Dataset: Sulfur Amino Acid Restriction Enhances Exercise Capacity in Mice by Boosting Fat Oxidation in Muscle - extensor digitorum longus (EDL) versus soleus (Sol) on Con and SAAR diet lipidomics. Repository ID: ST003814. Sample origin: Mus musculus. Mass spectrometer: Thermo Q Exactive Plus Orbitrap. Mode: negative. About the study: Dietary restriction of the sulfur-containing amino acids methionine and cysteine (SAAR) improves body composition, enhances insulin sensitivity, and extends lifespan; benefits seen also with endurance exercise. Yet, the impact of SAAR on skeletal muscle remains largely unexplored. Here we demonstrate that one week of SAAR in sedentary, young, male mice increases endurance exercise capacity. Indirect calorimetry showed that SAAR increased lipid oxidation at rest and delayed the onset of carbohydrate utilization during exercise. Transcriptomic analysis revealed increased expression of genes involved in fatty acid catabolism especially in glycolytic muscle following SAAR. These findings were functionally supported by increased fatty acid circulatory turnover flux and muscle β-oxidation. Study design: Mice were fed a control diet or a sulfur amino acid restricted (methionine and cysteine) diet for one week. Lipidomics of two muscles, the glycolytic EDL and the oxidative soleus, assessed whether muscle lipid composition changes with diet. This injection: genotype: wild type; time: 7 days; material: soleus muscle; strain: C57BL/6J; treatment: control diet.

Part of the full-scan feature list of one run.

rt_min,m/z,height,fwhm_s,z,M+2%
16.23,220.147,4.1e4,13,-,-
16.23,638.593,3.7e4,6,-,-
16.26,727.010,1.1e5,14,-,-
16.26,979.792,8.7e4,15,1,-
16.26,781.605,6.9e4,13,-,-
16.26,844.688,6.7e4,7,-,-
16.26,603.476,6.2e4,8,-,-
16.26,985.883,5.0e4,11,-,-
16.26,800.568,4.7e4,11,-,-
16.26,403.197,4.6e4,8,-,-
16.26,789.657,3.9e4,11,-,-
16.28,758.650,5.4e4,15,-,-
16.28,305.023,5.4e4,24,-,-
16.28,447.271,4.7e4,17,-,-
16.28,201.077,3.6e4,13,-,-
16.31,806.608,1.5e5,89,-,-
16.31,684.597,7.2e4,20,-,-
16.31,994.805,6.3e4,23,-,-
16.31,359.171,5.1e4,55,-,-
16.31,219.855,5.0e4,14,-,-
16.31,301.129,4.0e4,17,-,-
16.35,846.601,7.3e4,32,-,-
16.35,425.364,5.2e4,21,-,-
16.35,341.161,4.8e4,15,-,-
16.35,759.960,4.7e4,20,-,-
16.38,856.688,1.2e5,10,1,-
16.38,699.479,8.4e4,65,-,-
16.38,832.645,7.2e4,8,-,-
16.38,793.541,5.1e4,23,-,-
16.38,709.646,4.6e4,32,-,-
16.38,225.113,4.3e4,14,-,-
16.40,697.546,1.1e5,8,1,-
16.40,728.534,6.7e4,8,-,-
16.40,700.519,6.0e4,7,-,-
16.40,779.391,5.4e4,10,-,-
16.40,509.458,5.0e4,13,-,-
16.40,490.302,5.0e4,23,-,-
16.40,265.849,4.5e4,51,-,-
16.40,860.449,4.4e4,8,-,-
16.40,255.124,4.2e4,13,-,-
16.40,871.624,3.9e4,27,-,-
16.42,678.605,1.8e5,17,1,-
16.42,629.492,1.7e5,11,1,-
16.42,200.950,5.8e4,18,-,-
16.42,215.129,4.8e4,39,-,-
16.42,311.223,4.1e4,27,-,-
16.45,907.622,5.6e4,10,-,-
16.45,211.098,5.3e4,25,-,-
16.45,818.590,5.2e4,23,-,-
16.45,832.559,4.2e4,11,-,-
16.47,799.661,1.1e5,8,1,-
16.47,747.722,8.5e4,14,-,-
16.47,671.586,6.2e4,34,-,-
16.47,295.155,4.4e4,14,-,-
16.47,286.000,4.2e4,25,-,-
16.49,654.606,1.7e5,13,1,-
16.49,931.665,1.4e5,10,1,51
16.49,753.650,1.0e5,17,1,-
16.49,760.306,8.6e4,7,-,-
16.49,681.581,6.1e4,7,-,-
16.49,433.141,4.4e4,13,-,-
16.52,944.657,8.4e4,7,-,-
16.52,683.527,6.9e4,6,-,-
16.52,419.240,4.6e4,38,-,-
16.54,707.597,1.2e5,7,-,-
16.54,656.512,7.2e4,20,-,-
16.54,283.112,6.1e4,41,-,-
16.54,202.903,4.4e4,8,-,-
16.56,756.592,1.4e5,11,-,-
16.56,866.339,1.1e5,11,1,-
16.56,657.506,7.3e4,8,-,-
16.56,991.632,6.9e4,7,-,-
16.56,734.570,5.9e4,28,-,-
16.56,641.537,5.6e4,13,-,-
16.56,828.392,5.2e4,7,-,-
16.56,353.216,5.1e4,14,-,-
16.56,312.299,3.8e4,8,-,-
16.59,962.597,1.4e5,13,1,-
16.59,591.581,7.5e4,10,-,-
16.59,752.363,5.1e4,11,-,-
16.59,325.311,4.5e4,49,-,-
16.59,298.247,4.5e4,62,-,-
16.61,666.605,1.5e5,8,-,-
16.61,655.509,1.4e5,13,-,-
16.61,637.590,9.7e4,14,-,-
16.61,847.823,9.1e4,17,1,-
16.61,283.418,6.8e4,35,-,-
16.61,255.364,6.4e4,30,-,-
16.61,571.452,5.5e4,18,-,-
16.63,507.515,1.2e5,42,1,-
16.63,990.628,8.6e4,17,-,-
16.63,875.855,7.0e4,10,-,-
16.63,807.608,6.7e4,20,-,-
16.63,789.628,6.6e4,8,-,-
16.63,864.577,5.4e4,35,-,-
16.63,404.105,5.3e4,74,-,-
16.63,267.144,5.0e4,35,-,-
16.63,216.880,4.1e4,10,-,-
16.63,461.239,4.0e4,11,-,-
16.63,666.964,3.9e4,17,-,-
16.66,717.713,1.8e5,13,1,-
16.66,981.871,1.4e5,18,1,-
16.66,679.510,1.0e5,10,1,-
16.66,255.088,5.2e4,37,-,-
16.66,301.218,4.7e4,10,-,-
16.66,453.395,4.4e4,28,-,-
16.66,327.191,4.0e4,8,-,-
16.66,228.205,3.9e4,13,-,-
16.68,566.552,7.0e4,6,-,-
16.68,761.306,4.9e4,30,-,-
16.68,213.077,4.2e4,13,-,-
16.68,301.145,4.1e4,14,-,-
16.70,952.708,1.3e5,10,1,-
16.70,902.686,1.3e5,13,1,-
16.73,873.678,1.2e5,7,-,-
16.73,864.670,7.1e4,10,1,-
16.73,810.681,6.3e4,7,-,-
16.73,366.271,5.2e4,103,-,-
16.73,738.670,3.7e4,8,-,-
16.75,692.621,1.7e5,17,1,-
16.75,760.281,9.2e4,15,-,-
16.75,729.568,8.2e4,14,-,-
16.75,889.718,6.3e4,7,-,-
16.75,768.671,6.1e4,8,-,-
16.75,455.166,5.2e4,28,-,-
16.75,283.118,4.9e4,25,-,-
16.75,724.542,4.6e4,18,-,-
16.75,219.175,4.3e4,10,-,-
16.75,357.156,4.3e4,11,-,-
16.77,234.158,3.8e4,14,-,-
16.80,887.724,1.2e5,11,-,-
16.80,720.375,1.1e5,7,-,-
16.80,800.618,7.9e4,8,-,-
16.80,255.104,6.3e4,68,-,-
16.82,683.196,1.5e5,11,1,76
16.82,760.310,9.1e4,16,-,-
16.82,565.521,8.0e4,35,-,-
16.82,900.716,5.5e4,6,-,-
16.82,965.865,4.6e4,8,-,-
16.82,338.240,4.4e4,8,-,-
16.84,535.546,1.3e5,41,-,-
16.84,419.240,4.5e4,11,-,-
16.84,483.134,4.1e4,15,-,-
16.84,382.131,4.0e4,7,-,-
16.87,855.629,7.9e4,13,1,-
16.87,712.648,7.4e4,18,-,-
16.87,826.635,7.1e4,28,-,-
16.87,537.489,6.7e4,13,-,-
16.87,595.578,6.1e4,7,-,-
16.87,706.570,5.9e4,13,-,-
16.87,263.853,4.7e4,27,-,-
16.87,341.270,4.2e4,11,-,-
16.87,225.113,3.9e4,10,-,-
16.89,758.959,1.1e5,8,-,-
16.91,411.348,5.4e4,18,-,-
16.94,620.598,1.1e5,10,-,-
16.94,744.291,6.7e4,14,-,-
16.94,858.598,5.7e4,30,-,-
16.94,928.701,5.6e4,20,-,-
16.94,761.311,5.5e4,10,-,-
16.94,713.586,5.1e4,17,-,-
16.94,662.970,4.9e4,25,-,-
16.94,686.270,4.8e4,30,-,-
16.94,325.311,4.4e4,10,-,-
16.96,941.857,5.4e4,17,-,-
16.96,982.774,5.2e4,14,-,-
16.96,805.648,5.2e4,21,-,-
16.96,752.698,4.4e4,11,-,-
16.99,449.437,1.3e5,15,1,-
16.99,255.124,4.6e4,20,-,-
16.99,340.684,4.4e4,17,-,-
17.01,646.613,1.7e5,11,1,-
17.01,529.463,1.7e5,10,1,-
17.01,312.299,4.2e4,14,-,-
17.03,814.602,7.1e4,117,-,-
17.03,807.606,6.3e4,17,-,-
17.03,416.022,5.5e4,39,-,-
17.03,521.530,5.1e4,32,-,-
17.03,270.252,4.8e4,30,-,-
17.06,760.295,1.2e5,13,-,-
17.06,789.769,5.5e4,15,-,-
17.06,694.557,5.5e4,8,-,-
17.06,846.601,5.1e4,46,-,-
17.06,747.479,4.6e4,7,-,-
17.06,832.560,4.2e4,8,-,-
17.08,807.423,5.4e4,6,-,-
17.10,752.677,7.3e4,13,-,-
17.13,759.968,6.1e4,25,-,-
17.13,822.645,5.0e4,13,-,-
17.13,917.708,4.7e4,11,-,-
17.13,311.223,4.7e4,34,-,-
17.13,965.865,4.1e4,8,-,-
17.13,455.166,4.0e4,17,-,-
17.15,682.637,1.6e5,11,1,-
17.15,726.666,1.2e5,14,-,-
17.15,239.202,5.3e4,24,-,-
17.15,805.611,5.1e4,17,-,-
17.17,379.156,6.9e4,155,-,-
17.17,363.252,5.3e4,46,-,-
17.17,283.118,5.1e4,14,-,-
17.17,747.542,4.9e4,15,-,-
17.17,267.144,4.8e4,22,-,-
17.17,795.539,4.8e4,18,-,-
17.17,548.016,4.7e4,25,-,-
17.17,301.218,4.7e4,21,-,-
17.17,537.489,4.7e4,13,-,-
17.17,662.970,4.6e4,29,-,-
17.17,341.206,4.6e4,37,-,-
17.20,707.586,8.5e4,13,1,-
17.20,273.063,4.9e4,18,-,-
17.20,343.140,4.2e4,8,-,-
17.22,697.612,1.2e5,8,-,-
17.22,255.364,7.2e4,34,-,-
17.22,536.549,6.6e4,31,-,-
17.22,202.903,5.1e4,34,-,-
17.22,727.569,4.9e4,10,-,-
17.22,401.130,4.1e4,8,-,-
17.24,894.371,1.7e5,11,1,-
17.24,670.592,1.5e5,10,1,39
17.24,745.455,1.2e5,7,1,-
17.24,634.613,9.0e4,7,-,-
17.24,856.425,6.9e4,11,-,-
17.24,493.499,4.7e4,37,-,-
17.24,950.769,4.4e4,22,-,-
17.24,270.252,4.1e4,18,-,-
17.24,243.087,3.9e4,27,-,-
17.27,283.112,8.1e4,65,-,-
17.27,780.393,7.5e4,18,-,-
17.27,241.181,7.3e4,123,-,-
17.27,906.534,5.2e4,11,-,-
17.27,734.950,5.0e4,32,-,-
17.27,241.145,5.0e4,39,-,-
17.27,255.124,4.9e4,31,-,-
17.27,287.150,4.4e4,21,-,-
17.27,271.192,3.9e4,13,-,-
17.27,724.542,3.9e4,14,-,-
17.29,283.414,6.8e4,11,-,-
17.29,819.791,4.7e4,7,-,-
17.31,421.204,9.5e4,237,-,-
17.31,943.725,8.2e4,17,-,-
17.31,722.651,5.2e4,24,-,-
17.31,401.218,4.1e4,20,-,-
17.31,591.573,4.1e4,11,-,-
17.34,941.857,4.5e4,8,-,-
17.34,489.272,4.5e4,18,-,-
17.34,796.704,4.4e4,8,-,-
17.34,427.306,3.8e4,14,-,-
17.36,283.155,5.3e4,28,-,-
17.36,766.616,5.2e4,42,-,-
17.36,594.584,5.1e4,8,-,-
17.36,965.864,4.8e4,11,-,-
17.36,699.544,4.7e4,27,-,-
17.38,748.405,1.1e5,10,-,-
17.38,273.098,5.7e4,36,-,-
17.38,216.880,5.6e4,11,-,-
17.38,519.149,4.7e4,46,-,-
17.38,906.672,4.3e4,8,-,-
17.41,828.650,1.5e5,10,1,-
17.41,724.487,6.1e4,10,-,-
17.41,553.875,6.0e4,38,-,-
17.41,447.224,5.9e4,8,-,-
17.41,259.155,5.3e4,74,-,-
17.41,381.231,4.1e4,14,-,-
17.43,549.561,1.4e5,41,-,-
17.43,623.610,1.1e5,8,-,-
17.43,770.688,8.0e4,10,-,-
17.43,805.646,5.1e4,8,-,-
17.45,783.698,1.1e5,14,1,-
17.45,911.819,1.0e5,17,1,-
17.45,747.645,6.8e4,31,-,-
17.45,537.489,4.2e4,11,-,-
17.45,301.166,4.2e4,15,-,-
17.48,969.740,7.1e4,10,1,-
17.48,379.083,5.8e4,105,-,-
17.48,301.129,5.5e4,11,-,-
17.48,312.299,5.1e4,20,-,-
17.48,269.140,4.9e4,24,-,-
17.48,243.088,4.8e4,14,-,-
17.48,341.161,4.8e4,55,-,-
17.48,747.541,4.8e4,17,-,-
17.48,331.177,4.7e4,13,-,-
17.48,705.652,4.5e4,29,-,-
17.50,919.724,1.1e5,10,1,-
17.50,666.640,5.8e4,6,-,-
17.50,327.191,5.0e4,14,-,-
17.50,277.145,4.7e4,49,-,-
17.50,331.140,4.4e4,8,-,-
17.50,728.533,3.8e4,10,-,-
17.52,648.629,1.8e5,10,1,-
17.52,692.658,6.7e4,11,-,-
17.52,977.796,5.1e4,34,-,-
17.52,935.876,5.1e4,14,-,-
17.52,686.569,4.8e4,15,-,-
17.55,760.294,1.6e5,17,1,-
17.55,957.852,8.2e4,183,-,-
17.55,982.866,6.2e4,42,-,-
17.55,803.631,5.5e4,15,-,-
17.55,297.171,5.0e4,14,-,-
17.55,201.077,4.8e4,25,-,-
17.55,415.234,4.8e4,17,-,-
17.55,445.244,4.3e4,11,-,-
17.57,742.981,9.4e4,20,-,-
17.57,748.486,6.5e4,22,-,-
17.57,355.112,5.6e4,24,-,-
17.57,382.377,5.4e4,24,-,-
17.57,223.134,5.4e4,14,-,-
17.57,255.088,5.3e4,21,-,-
17.57,439.379,4.9e4,11,-,-
17.57,689.966,4.7e4,7,-,-
17.59,283.418,7.9e4,58,-,-
17.59,257.176,4.2e4,22,-,-
17.62,822.643,9.4e4,11,-,-
17.62,789.664,7.6e4,56,-,-
17.62,720.355,5.4e4,56,-,-
17.64,780.708,9.0e4,14,-,-
17.64,299.114,5.7e4,27,-,-
17.64,297.135,5.1e4,14,-,-
17.66,760.309,1.5e5,38,-,-
17.69,477.468,1.9e5,13,1,-
17.69,921.696,5.8e4,10,-,-
17.71,758.955,1.7e5,20,1,-
17.71,743.984,5.1e4,18,-,-
17.73,295.155,6.3e4,49,-,-
17.73,697.589,5.5e4,20,-,-
17.73,479.255,5.2e4,22,-,-
17.73,347.171,5.1e4,59,-,-
17.73,331.176,4.3e4,17,-,-
17.76,711.673,1.1e5,10,-,-
17.76,777.617,1.0e5,80,-,-
17.76,341.270,7.2e4,8,-,-
17.76,947.710,7.1e4,6,1,-
17.76,694.557,6.2e4,20,-,-
17.76,234.976,5.5e4,14,-,-
17.76,754.548,4.7e4,10,-,-
17.76,277.217,4.5e4,17,-,-
17.78,801.807,1.7e5,11,1,-
17.78,591.608,1.1e5,43,-,-
17.78,298.247,7.2e4,157,-,-
17.78,301.129,5.3e4,10,-,-
17.78,455.203,4.8e4,7,-,-
17.80,808.424,1.2e5,13,-,-
17.80,713.586,7.4e4,48,-,-
17.80,255.124,6.2e4,31,-,-
17.80,563.578,6.0e4,17,-,-
17.80,325.311,5.9e4,79,-,-
17.80,216.880,5.7e4,35,-,-
17.80,357.156,5.6e4,79,-,-
17.80,994.795,4.4e4,28,-,-
17.80,234.158,4.3e4,11,-,-
17.83,255.363,7.7e4,50,-,-
17.83,884.455,7.4e4,10,-,-
17.83,433.141,6.0e4,15,-,-
17.83,366.271,5.4e4,35,-,-
17.83,663.969,4.7e4,17,-,-
17.83,253.145,3.9e4,15,-,-
17.85,773.639,6.5e4,80,-,-
17.85,571.498,6.1e4,29,-,-
17.85,578.597,5.6e4,25,-,-
17.85,312.299,5.2e4,25,-,-
17.85,627.555,4.7e4,10,-,-
17.87,921.739,8.8e4,10,1,-
17.87,553.281,6.1e4,84,-,-
17.87,474.286,6.0e4,29,-,-
17.87,834.603,4.7e4,7,-,-
17.90,742.999,8.4e4,10,-,-
17.90,759.976,7.4e4,10,-,-
17.90,255.105,6.9e4,11,-,-
17.90,227.165,6.0e4,53,-,-
17.90,427.307,5.6e4,32,-,-
17.90,239.202,5.3e4,17,-,-
17.90,213.077,5.2e4,10,-,-
17.90,552.341,5.1e4,22,-,-
17.90,202.903,5.1e4,32,-,-
17.90,225.186,4.7e4,11,-,-
17.90,269.103,4.5e4,13,-,-
17.92,577.593,1.1e5,42,-,-
17.92,270.216,6.0e4,66,-,-
17.92,307.158,5.6e4,21,-,-
17.92,371.171,5.2e4,13,-,-
17.92,479.323,4.9e4,11,-,-
17.92,691.962,4.6e4,24,-,-
17.94,968.885,1.2e5,208,-,-
17.94,389.273,6.2e4,8,-,-
17.94,417.322,5.3e4,25,-,-
17.94,548.016,4.5e4,7,-,-
17.97,768.711,1.1e5,11,1,-
17.97,798.720,8.2e4,15,-,-
17.97,923.711,7.3e4,8,1,-
17.97,774.675,5.9e4,8,-,-
17.97,311.223,5.6e4,45,-,-
17.97,935.876,5.3e4,20,-,-
17.97,689.965,4.8e4,10,-,-
17.97,289.129,4.7e4,17,-,-
17.99,742.986,9.2e4,11,-,-
17.99,811.730,7.8e4,13,-,-
17.99,694.557,5.4e4,52,-,-
17.99,341.206,4.7e4,11,-,-
18.01,592.612,5.2e4,21,-,-
18.04,299.202,6.4e4,215,-,-
18.04,479.254,5.6e4,11,-,-
